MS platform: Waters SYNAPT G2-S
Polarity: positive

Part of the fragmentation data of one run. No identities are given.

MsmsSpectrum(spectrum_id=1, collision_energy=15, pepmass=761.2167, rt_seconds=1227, Mz=np.array([147.066,149.062,207.030,207.034,209.029,221.085,222.082,222.089,281.045,281.052,282.049,283.049,328.964,341.018,342.017,343.003,355.071,358.064,417.028,430.081,505.105,761.212]), rel=np.array([0.501,0.354,0.252,0.384,0.299,0.458,0.259,0.344,0.527,1.000,0.402,0.947,0.249,0.796,0.650,0.301,0.345,0.276,0.269,0.310,0.304,0.396]))

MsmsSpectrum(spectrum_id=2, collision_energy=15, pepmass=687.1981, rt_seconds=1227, Mz=np.array([147.066,207.029,208.033,221.085,222.085,223.082,267.000,281.047,283.047,341.015,342.010,342.020,343.014,344.014,357.068,400.986,415.973,430.090,431.085,432.081,433.084,687.197]), rel=np.array([0.364,0.150,0.174,0.174,0.226,0.128,0.113,0.146,0.328,0.504,0.210,0.392,1.000,0.264,0.383,0.129,0.129,0.305,0.656,0.182,0.185,0.189]))

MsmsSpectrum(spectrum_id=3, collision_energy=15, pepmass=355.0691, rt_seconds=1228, Mz=np.array([105.069,122.100,133.085,157.100,181.087,215.086,254.111,266.092,266.997,268.034,268.299,268.974,270.001,294.928,301.159,316.184,324.986,339.183,340.743,340.977,341.017,355.067]), rel=np.array([0.303,0.263,0.487,0.631,0.276,0.263,0.237,0.408,1.000,0.553,0.237,0.540,0.368,0.250,0.592,0.447,0.460,0.303,0.303,0.395,0.592,0.434]))

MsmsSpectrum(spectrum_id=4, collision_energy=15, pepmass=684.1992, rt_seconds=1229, Mz=np.array([147.065,207.032,208.033,221.084,266.999,268.000,281.051,283.049,324.986,341.017,342.011,342.020,343.014,355.069,356.068,400.984,401.980,429.087,430.089,431.086,659.744,684.198]), rel=np.array([0.289,0.309,0.076,0.347,0.298,0.088,0.311,0.073,0.105,1.000,0.108,0.230,0.120,0.441,0.081,0.132,0.081,0.527,0.214,0.212,0.071,0.137]))

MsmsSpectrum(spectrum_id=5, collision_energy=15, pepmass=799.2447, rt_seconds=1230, Mz=np.array([107.084,180.060,184.070,199.023,341.013,362.307,382.253,388.119,421.440,492.413,493.529,510.413,533.955,537.445,561.457,564.846,567.295,595.795,600.780,702.442,709.492,797.690]), rel=np.array([0.478,0.465,0.549,0.901,0.718,0.774,0.479,0.366,0.380,0.634,0.380,0.366,0.465,0.465,0.380,0.465,0.803,1.000,0.479,0.676,0.366,0.394]))

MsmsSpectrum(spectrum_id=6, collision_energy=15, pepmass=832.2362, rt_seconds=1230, Mz=np.array([147.066,149.045,207.032,221.084,222.084,266.998,268.002,281.051,282.051,283.048,324.988,326.967,341.016,342.011,342.019,355.068,356.069,357.066,357.075,400.981,415.033,832.238]), rel=np.array([0.202,0.056,0.123,0.411,0.118,0.229,0.072,0.840,0.135,0.090,0.075,0.104,0.337,0.053,0.085,1.000,0.357,0.146,0.079,0.060,0.119,0.147]))

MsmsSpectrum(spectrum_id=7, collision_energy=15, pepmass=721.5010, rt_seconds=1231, Mz=np.array([103.040,112.897,224.109,254.813,280.905,293.085,320.224,326.951,338.305,341.023,355.001,355.108,392.734,401.299,433.035,449.063,525.036,651.512,654.382,689.577,694.595,706.720]), rel=np.array([0.722,0.629,0.722,0.574,0.629,0.667,0.685,0.500,0.537,0.704,0.519,0.685,0.778,0.593,0.500,1.000,0.556,0.500,0.648,0.629,0.889,0.537]))

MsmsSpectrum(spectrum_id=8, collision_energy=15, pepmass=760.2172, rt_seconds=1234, Mz=np.array([147.066,148.066,207.033,221.083,222.084,267.000,281.051,282.048,282.056,283.050,284.048,326.961,328.961,341.016,342.018,343.015,355.071,357.064,415.036,416.034,431.089,760.212]), rel=np.array([0.299,0.114,0.218,0.241,0.114,0.113,1.000,0.308,0.134,0.548,0.105,0.106,0.107,0.350,0.281,0.214,0.173,0.139,0.132,0.161,0.101,0.106]))

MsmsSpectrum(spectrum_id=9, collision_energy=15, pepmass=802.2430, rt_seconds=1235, Mz=np.array([114.895,148.063,176.878,191.178,209.094,227.205,244.789,255.238,336.850,344.737,354.277,398.162,413.016,434.907,500.021,506.259,508.436,519.414,536.343,561.481,658.890,665.425]), rel=np.array([0.366,0.521,1.000,0.268,0.380,0.282,0.479,0.366,0.296,0.423,0.296,0.296,0.507,0.268,0.296,0.408,0.493,0.352,0.465,0.521,0.366,0.944]))

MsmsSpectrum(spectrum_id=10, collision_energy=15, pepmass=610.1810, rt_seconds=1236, Mz=np.array([147.066,149.043,207.030,221.084,222.084,223.080,250.969,266.999,267.999,268.004,268.996,281.051,282.050,285.008,355.069,356.068,356.077,357.067,400.982,401.982,402.981,610.186]), rel=np.array([0.214,0.060,0.071,0.423,0.058,0.050,0.102,0.860,0.171,0.087,0.175,0.467,0.126,0.056,1.000,0.293,0.234,0.247,0.294,0.092,0.089,0.055]))

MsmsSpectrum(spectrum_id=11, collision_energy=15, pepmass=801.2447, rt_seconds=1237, Mz=np.array([111.084,332.328,402.254,406.369,409.349,412.813,413.274,431.082,452.394,460.730,472.168,542.233,582.255,609.390,609.531,621.150,623.488,625.603,633.416,683.182,707.439,730.665]), rel=np.array([0.480,0.510,0.500,0.540,0.470,0.540,0.560,0.480,0.480,0.970,0.500,1.000,0.490,0.520,0.830,0.500,0.560,0.560,0.510,0.520,0.570,0.490]))

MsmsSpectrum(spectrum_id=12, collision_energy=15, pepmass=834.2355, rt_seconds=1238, Mz=np.array([147.065,221.084,222.082,222.088,223.080,267.001,268.000,268.994,281.045,281.051,282.047,282.057,283.045,283.056,341.020,355.069,356.071,357.068,401.984,415.031,417.034,834.234]), rel=np.array([0.235,0.481,0.117,0.178,0.115,0.396,0.212,0.126,0.209,0.748,0.149,0.191,0.180,0.192,0.310,1.000,0.708,0.369,0.136,0.132,0.111,0.241]))

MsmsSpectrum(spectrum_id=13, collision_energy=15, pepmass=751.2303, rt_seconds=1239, Mz=np.array([111.124,155.087,263.069,265.003,282.835,308.834,354.335,367.114,475.382,479.398,528.637,582.650,622.426,652.483,656.414,708.451,708.468,710.812,719.124,721.848,737.597,751.222]), rel=np.array([0.935,0.587,0.674,0.500,0.848,0.696,0.696,0.739,0.565,1.000,0.718,0.891,0.565,0.761,0.609,0.577,0.565,0.522,0.674,0.826,0.565,0.483]))

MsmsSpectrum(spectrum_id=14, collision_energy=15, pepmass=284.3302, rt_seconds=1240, Mz=np.array([112.898,138.985,162.095,166.013,166.123,171.116,178.966,180.944,195.105,200.107,208.145,222.935,240.231,240.949,250.965,250.971,252.947,252.963,267.004,267.992,268.994,284.332]), rel=np.array([0.154,0.147,0.200,0.160,0.087,0.130,0.100,0.124,0.090,0.104,0.157,0.114,0.217,0.197,0.411,0.090,0.176,0.254,0.094,0.180,0.104,1.000]))

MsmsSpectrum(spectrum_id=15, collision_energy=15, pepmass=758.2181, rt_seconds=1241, Mz=np.array([147.066,149.046,207.032,221.084,222.085,267.000,281.051,282.052,283.047,324.987,326.965,327.963,341.018,342.018,343.017,355.068,415.037,417.037,429.089,430.092,503.109,758.223]), rel=np.array([0.182,0.091,0.168,0.261,0.074,0.051,1.000,0.310,0.063,0.058,0.132,0.044,0.375,0.133,0.046,0.159,0.183,0.038,0.103,0.055,0.104,0.095]))

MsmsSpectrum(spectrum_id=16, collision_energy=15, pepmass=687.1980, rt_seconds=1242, Mz=np.array([147.066,207.030,209.029,221.081,221.089,267.003,268.998,281.052,283.041,341.015,342.014,342.023,343.009,343.021,356.068,357.067,402.984,429.089,430.086,431.090,684.018,687.200]), rel=np.array([0.604,0.529,0.542,0.719,0.483,0.783,1.000,0.414,0.393,0.974,0.858,0.538,0.408,0.911,0.706,0.427,0.517,0.686,0.614,0.981,0.463,0.597]))

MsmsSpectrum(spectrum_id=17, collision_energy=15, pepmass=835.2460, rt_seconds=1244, Mz=np.array([149.045,207.026,221.085,222.087,267.000,268.998,281.049,282.051,283.047,296.103,297.099,341.017,343.018,355.071,355.078,356.070,357.067,358.070,398.906,402.981,417.038,431.093]), rel=np.array([0.153,0.152,0.793,0.423,0.503,0.231,0.566,0.386,0.314,0.266,0.199,0.204,0.179,0.653,0.163,0.788,1.000,0.178,0.242,0.190,0.224,0.284]))

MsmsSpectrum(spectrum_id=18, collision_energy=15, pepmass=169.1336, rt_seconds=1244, Mz=np.array([108.081,122.074,128.065,152.059,158.108]), rel=np.array([0.391,0.326,0.326,0.326,1.000]))

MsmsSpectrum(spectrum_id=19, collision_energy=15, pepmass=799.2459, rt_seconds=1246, Mz=np.array([114.867,117.113,153.090,172.133,187.814,196.077,212.783,257.931,384.042,390.134,420.933,455.720,539.385,627.941,637.693,667.130,718.076,722.108,735.800,766.684,777.209,783.221]), rel=np.array([0.479,0.500,0.638,0.617,0.713,0.564,0.670,0.500,0.702,0.851,1.000,0.479,0.479,0.521,0.489,0.734,0.511,0.702,0.564,0.479,0.553,0.553]))

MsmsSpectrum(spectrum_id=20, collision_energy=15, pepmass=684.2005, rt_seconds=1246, Mz=np.array([147.065,207.032,209.030,221.084,223.079,266.999,268.002,281.050,324.982,341.017,342.016,343.014,343.023,355.069,356.071,357.071,400.984,429.087,429.097,430.087,431.085,684.202]), rel=np.array([0.180,0.365,0.072,0.349,0.060,0.298,0.053,0.330,0.105,1.000,0.251,0.127,0.063,0.385,0.090,0.058,0.101,0.379,0.132,0.200,0.125,0.144]))

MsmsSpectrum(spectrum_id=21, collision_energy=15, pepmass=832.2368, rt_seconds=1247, Mz=np.array([147.065,207.032,221.084,222.082,222.088,267.000,267.999,281.050,282.048,283.054,326.964,341.018,342.019,355.070,356.070,357.066,358.063,400.984,415.035,429.086,430.087,832.234]), rel=np.array([0.164,0.158,0.415,0.068,0.056,0.174,0.057,0.615,0.111,0.069,0.085,0.256,0.060,1.000,0.417,0.181,0.045,0.087,0.104,0.107,0.072,0.184]))

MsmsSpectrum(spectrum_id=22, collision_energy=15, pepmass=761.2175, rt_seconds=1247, Mz=np.array([147.065,149.045,149.064,207.035,208.033,221.084,223.082,266.994,268.001,281.053,282.053,283.050,285.047,326.964,341.016,342.016,343.014,355.067,357.068,431.090,505.103,761.218]), rel=np.array([0.285,0.214,0.159,0.176,0.176,0.217,0.176,0.169,0.194,0.830,0.310,1.000,0.260,0.288,0.693,0.419,0.475,0.173,0.164,0.158,0.271,0.250]))

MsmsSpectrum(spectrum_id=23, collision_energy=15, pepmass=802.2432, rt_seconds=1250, Mz=np.array([153.092,227.225,229.141,260.756,296.293,326.213,328.092,391.999,394.236,460.866,469.831,550.550,591.956,643.448,660.146,666.419,753.591,767.768,776.500,782.157,785.711,787.548]), rel=np.array([0.944,0.537,0.796,0.481,0.537,0.463,0.815,0.500,0.629,0.519,0.593,1.000,0.574,0.500,0.481,0.519,0.629,0.685,0.611,0.556,0.685,0.629]))

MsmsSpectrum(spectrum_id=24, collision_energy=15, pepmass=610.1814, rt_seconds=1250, Mz=np.array([147.067,149.045,221.083,221.089,222.083,223.084,250.968,266.999,267.996,268.005,268.996,281.050,282.052,326.966,355.070,356.069,357.067,357.075,400.982,401.985,415.037,610.183]), rel=np.array([0.232,0.105,0.431,0.139,0.099,0.083,0.181,0.609,0.185,0.106,0.091,0.500,0.150,0.088,1.000,0.340,0.171,0.066,0.215,0.086,0.067,0.062]))

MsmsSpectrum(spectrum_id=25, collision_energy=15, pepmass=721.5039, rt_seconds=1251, Mz=np.array([151.150,154.121,160.903,216.046,219.209,226.889,281.047,311.289,372.249,394.291,413.270,435.874,465.345,473.319,482.384,551.500,565.366,579.357,645.280,665.297,669.389,677.576]), rel=np.array([0.480,0.660,0.420,0.660,0.458,0.440,0.400,0.620,0.480,0.484,0.740,0.480,1.000,0.600,0.400,0.640,0.560,0.760,0.720,0.600,0.540,0.420]))

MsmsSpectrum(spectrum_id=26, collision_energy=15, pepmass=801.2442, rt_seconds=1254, Mz=np.array([141.002,155.115,179.114,286.151,286.793,325.063,346.257,390.192,489.132,540.355,585.650,644.911,647.391,666.173,674.922,685.107,708.234,735.439,746.403,760.733,767.007,799.277]), rel=np.array([0.114,0.150,0.246,0.986,1.000,0.114,0.123,0.116,0.130,0.139,0.175,0.185,0.118,0.128,0.114,0.114,0.139,0.134,0.112,0.162,0.134,0.112]))

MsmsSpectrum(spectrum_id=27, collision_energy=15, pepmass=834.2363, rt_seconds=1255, Mz=np.array([147.066,149.047,207.033,221.084,222.086,223.084,267.000,268.002,281.050,282.050,283.049,341.016,342.017,343.015,355.071,356.068,357.061,357.072,358.072,401.981,423.111,505.114]), rel=np.array([0.157,0.101,0.405,0.568,0.269,0.130,0.383,0.190,0.836,0.332,0.405,0.323,0.170,0.175,0.818,1.000,0.325,0.250,0.109,0.152,0.148,0.107]))

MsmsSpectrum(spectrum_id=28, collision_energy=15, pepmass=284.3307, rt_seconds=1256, Mz=np.array([113.961,133.079,160.074,166.096,185.103,185.836,192.977,196.167,218.222,223.935,242.180,250.961,250.970,266.997,267.998,268.302,268.980,268.992,270.960,270.975,270.991,284.329]), rel=np.array([0.026,0.039,0.024,0.045,0.042,0.024,0.036,0.053,0.201,0.063,0.044,0.055,0.226,0.063,0.028,0.031,0.058,0.068,0.031,0.041,0.032,1.000]))

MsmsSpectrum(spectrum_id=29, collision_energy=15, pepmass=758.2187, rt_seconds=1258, Mz=np.array([147.066,149.045,207.032,221.085,222.083,266.999,281.050,282.052,283.050,326.967,341.017,342.017,355.068,356.069,415.035,416.033,429.090,430.090,503.106,504.110,505.104,758.221]), rel=np.array([0.198,0.072,0.173,0.222,0.061,0.110,1.000,0.225,0.111,0.099,0.423,0.146,0.183,0.102,0.187,0.051,0.145,0.079,0.123,0.045,0.055,0.134]))

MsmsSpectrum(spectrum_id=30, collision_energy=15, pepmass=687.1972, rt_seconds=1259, Mz=np.array([151.044,207.033,209.028,221.083,222.089,223.080,266.999,267.998,268.997,281.049,282.051,283.047,326.984,341.015,342.019,343.014,344.012,356.073,357.063,358.068,402.984,431.089]), rel=np.array([0.160,0.485,0.169,0.171,0.137,0.189,0.275,0.171,0.265,0.200,0.166,0.454,0.160,0.495,0.634,1.000,0.258,0.149,0.177,0.297,0.209,0.580]))

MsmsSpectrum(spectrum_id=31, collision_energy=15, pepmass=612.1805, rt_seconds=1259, Mz=np.array([147.069,149.045,207.034,221.082,222.086,223.080,250.967,265.017,267.000,267.999,268.997,281.050,282.051,283.048,311.015,355.070,356.070,357.067,358.069,400.980,401.990,402.975]), rel=np.array([0.156,0.168,0.236,0.193,0.347,0.203,0.149,0.188,0.771,0.418,0.648,0.245,0.380,0.202,0.161,0.819,0.870,1.000,0.469,0.163,0.236,0.138]))

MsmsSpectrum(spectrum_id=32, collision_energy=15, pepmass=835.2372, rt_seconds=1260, Mz=np.array([147.066,207.029,221.084,222.084,223.083,266.997,267.005,281.050,282.054,283.048,326.969,341.014,342.025,343.014,355.070,356.069,357.065,357.078,358.070,415.036,504.100,835.238]), rel=np.array([0.359,0.174,0.434,0.383,0.325,0.311,0.166,0.731,0.278,0.534,0.121,0.181,0.134,0.279,1.000,0.573,0.666,0.185,0.223,0.156,0.114,0.226]))

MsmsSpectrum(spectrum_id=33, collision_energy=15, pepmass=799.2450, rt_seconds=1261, Mz=np.array([111.943,146.835,163.800,199.023,230.747,240.862,351.037,412.817,426.128,433.127,444.365,483.056,501.443,616.367,640.464,649.543,652.774,656.067,704.755,716.217,768.082,768.978]), rel=np.array([0.933,0.607,0.708,0.730,0.787,0.753,0.652,0.944,0.663,0.596,0.652,0.618,0.753,0.764,1.000,0.910,0.668,0.652,0.629,0.799,0.899,0.674]))

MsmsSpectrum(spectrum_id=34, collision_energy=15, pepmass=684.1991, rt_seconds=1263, Mz=np.array([147.067,207.033,208.034,221.085,222.086,225.043,266.999,268.003,281.051,324.983,324.989,341.018,342.017,343.014,355.071,356.073,357.068,400.985,429.089,430.090,431.088,684.201]), rel=np.array([0.285,0.255,0.077,0.378,0.104,0.068,0.368,0.064,0.232,0.072,0.121,1.000,0.359,0.218,0.340,0.120,0.104,0.100,0.492,0.256,0.190,0.100]))

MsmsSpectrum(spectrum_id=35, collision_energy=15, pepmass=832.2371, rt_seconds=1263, Mz=np.array([147.066,149.045,207.033,221.084,222.083,265.021,266.997,268.001,281.050,282.050,283.049,326.967,341.016,343.011,355.070,356.068,357.064,400.985,415.036,416.039,832.236,832.249]), rel=np.array([0.176,0.054,0.173,0.429,0.064,0.051,0.250,0.062,0.652,0.200,0.054,0.110,0.215,0.061,1.000,0.343,0.203,0.130,0.113,0.058,0.188,0.051]))

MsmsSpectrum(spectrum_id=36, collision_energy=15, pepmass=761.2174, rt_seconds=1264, Mz=np.array([147.065,149.045,149.068,207.030,208.034,221.081,221.088,222.085,281.050,282.051,283.045,283.052,284.053,324.987,326.966,328.967,341.020,343.011,355.071,415.033,416.038,417.033]), rel=np.array([0.216,0.208,0.156,0.254,0.176,0.242,0.204,0.163,1.000,0.403,0.315,0.388,0.199,0.178,0.179,0.181,0.405,0.254,0.244,0.205,0.225,0.211]))

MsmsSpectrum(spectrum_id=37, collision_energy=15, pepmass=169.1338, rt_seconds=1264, Mz=np.array([127.054,128.038,156.082,169.132]), rel=np.array([1.000,0.500,0.442,0.461]))

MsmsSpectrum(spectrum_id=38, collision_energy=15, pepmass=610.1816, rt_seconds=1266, Mz=np.array([147.065,207.029,221.077,221.084,250.965,266.999,268.000,268.993,281.049,281.056,282.053,285.008,285.015,326.965,355.068,356.060,356.071,357.066,384.946,400.986,402.982,416.039]), rel=np.array([0.250,0.073,0.073,0.558,0.071,0.834,0.097,0.096,0.417,0.259,0.165,0.065,0.074,0.138,1.000,0.058,0.451,0.247,0.066,0.296,0.099,0.075]))

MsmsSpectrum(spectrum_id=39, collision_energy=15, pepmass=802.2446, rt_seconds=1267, Mz=np.array([112.896,144.137,184.072,198.869,272.175,282.751,283.267,284.172,298.006,446.994,513.472,535.677,545.354,604.540,666.640,706.797,716.524,730.528,743.462,752.524,776.669,787.576]), rel=np.array([0.490,0.443,0.524,0.377,0.377,0.394,0.426,0.558,0.656,0.508,0.558,0.426,0.869,0.443,0.656,0.574,1.000,0.394,0.459,0.820,0.494,0.410]))

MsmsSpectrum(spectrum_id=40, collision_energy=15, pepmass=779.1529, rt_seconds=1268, Mz=np.array([174.184,330.029,357.060,409.277,507.788,509.462,516.838,519.435,533.374,544.112,555.235,566.949,568.585,584.364,672.124,685.962,743.090,762.056,762.587,773.517,777.446,779.152]), rel=np.array([0.108,0.076,0.119,0.070,0.079,0.081,0.108,0.084,0.084,0.119,0.076,0.099,0.079,0.087,0.073,0.090,0.084,0.160,0.096,0.096,0.079,1.000]))

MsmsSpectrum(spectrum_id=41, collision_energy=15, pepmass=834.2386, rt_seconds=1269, Mz=np.array([147.066,207.036,221.084,221.090,222.085,223.082,266.997,268.001,281.051,282.046,282.052,283.050,341.021,343.018,355.069,356.069,357.068,401.983,402.981,416.036,715.835,834.233]), rel=np.array([0.247,0.178,0.697,0.134,0.153,0.204,0.272,0.163,0.674,0.143,0.552,0.320,0.135,0.132,1.000,0.688,0.477,0.134,0.167,0.124,0.170,0.371]))

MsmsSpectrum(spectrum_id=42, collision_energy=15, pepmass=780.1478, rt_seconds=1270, Mz=np.array([111.083,125.096,184.077,271.211,272.721,287.133,310.822,330.168,390.006,424.325,496.156,522.746,525.129,537.484,544.725,640.743,645.069,653.641,714.022,732.757,764.005,780.143]), rel=np.array([0.161,0.166,0.152,0.176,0.180,0.144,0.185,0.142,0.166,0.171,0.152,0.161,0.133,0.223,0.161,0.199,0.261,0.161,0.138,0.199,0.123,1.000]))

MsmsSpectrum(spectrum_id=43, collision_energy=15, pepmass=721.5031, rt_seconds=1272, Mz=np.array([112.892,154.122,256.241,327.078,372.203,379.172,471.067,479.379,517.590,545.135,587.413,591.359,593.513,606.693,642.413,645.080,686.661,695.597,696.403,702.431,705.028,705.487]), rel=np.array([0.439,1.000,0.512,0.415,0.439,0.488,0.366,0.829,0.366,0.366,0.756,0.658,0.512,0.342,0.488,0.439,0.512,0.390,0.683,0.952,0.610,0.537]))

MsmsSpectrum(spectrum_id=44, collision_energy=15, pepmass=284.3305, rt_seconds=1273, Mz=np.array([121.064,134.992,142.046,164.951,178.966,186.026,205.003,205.980,222.935,223.149,226.911,230.183,240.104,240.225,248.987,250.968,252.965,266.996,267.004,268.005,268.981,284.332]), rel=np.array([0.046,0.108,0.031,0.036,0.083,0.048,0.048,0.045,0.029,0.050,0.055,0.040,0.081,0.028,0.028,0.033,0.038,0.034,0.041,0.053,0.096,1.000]))

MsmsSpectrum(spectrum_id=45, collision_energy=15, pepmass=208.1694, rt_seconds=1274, Mz=np.array([120.080,122.059,125.966,135.070,136.075,137.083,148.078,149.084,151.095,162.092,163.098,165.114,176.107,176.112,177.111,178.122,192.139,193.145,193.150,194.148,194.154,208.169]), rel=np.array([0.044,0.038,0.037,0.037,0.033,0.026,0.035,0.028,0.032,0.126,0.042,0.047,0.289,0.104,0.122,0.402,0.905,0.411,0.082,0.078,0.030,1.000]))

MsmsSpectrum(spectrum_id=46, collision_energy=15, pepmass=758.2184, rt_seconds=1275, Mz=np.array([147.066,149.045,207.032,221.084,266.996,281.051,282.051,283.044,283.052,326.964,341.018,342.018,343.016,355.070,415.038,416.035,429.087,430.087,503.106,504.105,505.463,758.222]), rel=np.array([0.194,0.089,0.187,0.292,0.096,1.000,0.183,0.070,0.068,0.176,0.386,0.166,0.082,0.144,0.183,0.079,0.143,0.067,0.145,0.109,0.175,0.123]))

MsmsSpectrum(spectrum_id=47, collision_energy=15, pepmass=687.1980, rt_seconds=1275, Mz=np.array([147.063,147.068,149.062,207.032,221.081,221.087,222.084,223.083,267.001,268.996,282.053,341.014,341.021,342.019,343.014,343.023,344.012,357.069,402.979,430.090,431.087,687.191]), rel=np.array([0.212,0.224,0.284,0.532,0.288,0.347,0.287,0.277,0.408,0.216,0.186,0.373,0.285,0.552,0.954,0.255,0.248,0.425,0.222,0.317,1.000,0.402]))

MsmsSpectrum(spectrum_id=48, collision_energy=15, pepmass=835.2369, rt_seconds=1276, Mz=np.array([207.031,208.033,221.085,222.085,223.079,266.998,268.001,268.996,281.052,281.059,282.052,283.047,341.017,343.015,355.068,356.065,356.073,357.069,358.071,415.038,416.036,835.237]), rel=np.array([0.271,0.160,0.677,0.207,0.291,0.321,0.222,0.290,0.650,0.190,0.382,0.661,0.252,0.283,1.000,0.237,0.588,0.570,0.168,0.212,0.179,0.417]))

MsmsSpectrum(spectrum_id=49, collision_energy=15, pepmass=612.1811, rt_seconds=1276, Mz=np.array([147.066,149.063,221.084,222.087,222.091,223.077,266.998,267.998,268.005,268.999,281.053,282.054,283.048,328.967,343.016,355.069,356.071,357.068,384.950,401.987,402.985,417.034]), rel=np.array([0.234,0.097,0.575,0.186,0.149,0.120,0.705,0.214,0.146,0.249,0.574,0.246,0.357,0.099,0.097,0.677,0.715,1.000,0.109,0.217,0.122,0.146]))

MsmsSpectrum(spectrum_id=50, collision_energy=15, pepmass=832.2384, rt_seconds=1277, Mz=np.array([147.066,149.044,207.033,221.085,222.086,265.022,266.999,267.998,281.051,282.051,283.049,326.967,341.017,355.069,356.069,357.064,357.072,400.987,415.035,416.034,429.085,832.236]), rel=np.array([0.203,0.047,0.186,0.488,0.080,0.055,0.329,0.070,0.764,0.203,0.080,0.128,0.409,1.000,0.293,0.109,0.092,0.075,0.155,0.098,0.123,0.184]))

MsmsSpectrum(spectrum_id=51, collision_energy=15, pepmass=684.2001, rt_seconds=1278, Mz=np.array([147.066,149.046,207.032,208.033,221.085,222.082,267.001,281.052,324.986,325.988,341.017,342.017,343.016,355.069,356.067,357.063,400.985,429.086,429.096,430.087,431.087,684.198]), rel=np.array([0.138,0.069,0.300,0.098,0.380,0.092,0.292,0.229,0.105,0.068,1.000,0.228,0.238,0.344,0.118,0.082,0.096,0.384,0.158,0.236,0.140,0.199]))

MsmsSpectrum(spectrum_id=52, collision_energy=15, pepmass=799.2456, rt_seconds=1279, Mz=np.array([154.122,172.134,176.878,221.084,222.082,296.298,305.960,312.821,357.146,369.069,375.817,465.790,505.920,513.356,549.236,579.421,602.994,610.541,644.024,716.959,729.867,774.278]), rel=np.array([0.459,0.672,0.606,0.574,0.475,1.000,0.443,0.590,0.606,0.705,0.475,0.508,0.459,0.492,0.771,0.983,0.902,0.541,0.590,0.606,0.459,0.558]))

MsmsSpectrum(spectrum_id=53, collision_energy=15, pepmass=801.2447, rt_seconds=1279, Mz=np.array([114.895,260.206,261.113,262.121,270.175,303.203,310.762,311.290,353.220,363.169,377.327,449.145,459.006,461.410,463.192,534.554,551.521,556.603,621.193,665.417,695.273,774.682]), rel=np.array([0.396,0.458,0.458,0.646,0.562,0.417,0.396,0.438,0.625,0.396,0.625,0.521,0.438,0.750,1.000,0.667,0.562,0.500,0.479,0.771,0.729,0.604]))

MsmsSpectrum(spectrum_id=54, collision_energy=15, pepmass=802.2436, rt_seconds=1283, Mz=np.array([112.893,129.054,137.150,224.777,256.829,282.042,296.293,306.878,313.279,319.130,392.235,430.274,447.374,467.204,492.414,538.723,541.575,600.714,713.573,729.512,760.380,776.684]), rel=np.array([0.729,0.581,0.378,0.406,0.446,0.392,0.378,0.419,0.852,1.000,0.689,0.406,0.459,0.392,0.446,0.482,0.459,0.419,0.432,0.459,0.378,0.406]))

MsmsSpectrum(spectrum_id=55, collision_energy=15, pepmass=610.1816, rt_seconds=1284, Mz=np.array([147.066,207.035,221.084,222.082,222.090,265.017,267.000,267.999,268.994,281.049,282.051,283.045,326.960,326.968,355.069,356.071,357.067,384.950,400.981,401.987,415.036,478.666]), rel=np.array([0.179,0.091,0.486,0.086,0.097,0.100,0.690,0.084,0.123,0.702,0.153,0.111,0.064,0.068,1.000,0.310,0.229,0.136,0.224,0.073,0.063,0.061]))

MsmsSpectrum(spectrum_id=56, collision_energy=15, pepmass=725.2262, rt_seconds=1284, Mz=np.array([133.085,160.901,214.145,281.050,300.268,322.320,341.019,346.252,355.063,419.316,429.087,448.372,455.334,457.990,488.584,490.719,590.431,612.436,620.081,645.301,693.566,704.942]), rel=np.array([1.000,0.232,0.212,0.414,0.242,0.212,0.212,0.242,0.263,0.495,0.323,0.202,0.323,0.323,0.252,0.374,0.212,0.252,0.283,0.263,0.344,0.465]))

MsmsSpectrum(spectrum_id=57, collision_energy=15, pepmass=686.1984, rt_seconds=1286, Mz=np.array([147.066,149.046,207.034,221.084,222.088,223.080,267.000,267.999,268.998,283.048,341.017,342.018,343.016,344.019,355.068,356.070,357.070,400.980,429.087,430.084,431.090,686.198]), rel=np.array([0.154,0.168,0.422,0.727,0.214,0.193,0.386,0.236,0.240,0.232,1.000,0.523,0.606,0.165,0.248,0.312,0.279,0.163,0.326,0.315,0.409,0.214]))

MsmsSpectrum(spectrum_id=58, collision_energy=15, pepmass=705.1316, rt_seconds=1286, Mz=np.array([152.965,154.121,177.819,178.874,201.976,229.038,244.936,307.242,330.012,423.734,435.691,461.251,549.617,607.353,621.761,622.653,636.400,661.213,675.974,679.496,686.635,705.130]), rel=np.array([0.166,0.197,0.246,0.221,0.160,0.178,0.221,0.209,0.184,0.172,0.184,0.178,0.166,0.172,0.184,0.166,0.184,0.166,0.252,0.271,0.283,1.000]))

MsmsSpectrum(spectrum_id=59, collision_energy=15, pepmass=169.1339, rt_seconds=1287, Mz=np.array([107.181,118.544,125.671,136.113,169.135]), rel=np.array([0.406,0.217,0.667,0.203,1.000]))

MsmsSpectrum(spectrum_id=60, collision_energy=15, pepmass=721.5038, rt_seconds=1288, Mz=np.array([112.075,154.125,157.103,184.074,211.148,221.085,251.166,251.949,314.174,326.975,379.160,448.443,453.350,465.759,471.348,531.332,551.507,582.543,593.142,621.311,686.506,721.501]), rel=np.array([0.412,0.412,0.314,0.765,0.373,0.333,0.451,0.450,0.882,0.392,1.000,0.333,0.471,0.726,0.314,0.431,0.765,0.451,0.353,0.765,0.392,0.472]))

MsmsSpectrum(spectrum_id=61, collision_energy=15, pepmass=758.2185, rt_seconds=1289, Mz=np.array([147.066,149.045,207.032,208.034,221.083,222.084,266.999,281.051,282.051,283.049,324.987,326.966,327.963,341.018,342.018,343.016,355.070,415.036,429.089,430.087,503.103,758.219]), rel=np.array([0.214,0.064,0.130,0.074,0.266,0.063,0.116,1.000,0.201,0.136,0.089,0.185,0.067,0.417,0.120,0.107,0.196,0.150,0.148,0.061,0.091,0.125]))

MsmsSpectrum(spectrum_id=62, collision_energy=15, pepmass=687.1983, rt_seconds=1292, Mz=np.array([207.034,209.028,221.082,222.085,267.004,281.049,326.986,341.020,342.020,343.015,344.016,356.070,357.064,357.073,358.070,402.980,430.092,431.085,432.082,433.086,491.050,687.204]), rel=np.array([0.668,0.219,0.193,0.178,0.169,0.377,0.299,0.507,0.575,1.000,0.409,0.211,0.250,0.230,0.261,0.254,0.185,0.681,0.172,0.171,0.194,0.194]))

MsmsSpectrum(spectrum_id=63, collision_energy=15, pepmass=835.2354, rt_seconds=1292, Mz=np.array([147.066,207.031,221.085,223.080,266.999,267.999,268.995,281.052,282.054,283.047,341.017,342.020,343.009,343.020,355.068,355.075,356.069,357.066,357.078,358.070,431.086,835.236]), rel=np.array([0.198,0.267,0.638,0.206,0.534,0.161,0.234,1.000,0.270,0.349,0.221,0.144,0.201,0.141,0.881,0.368,0.688,0.667,0.185,0.145,0.204,0.140]))
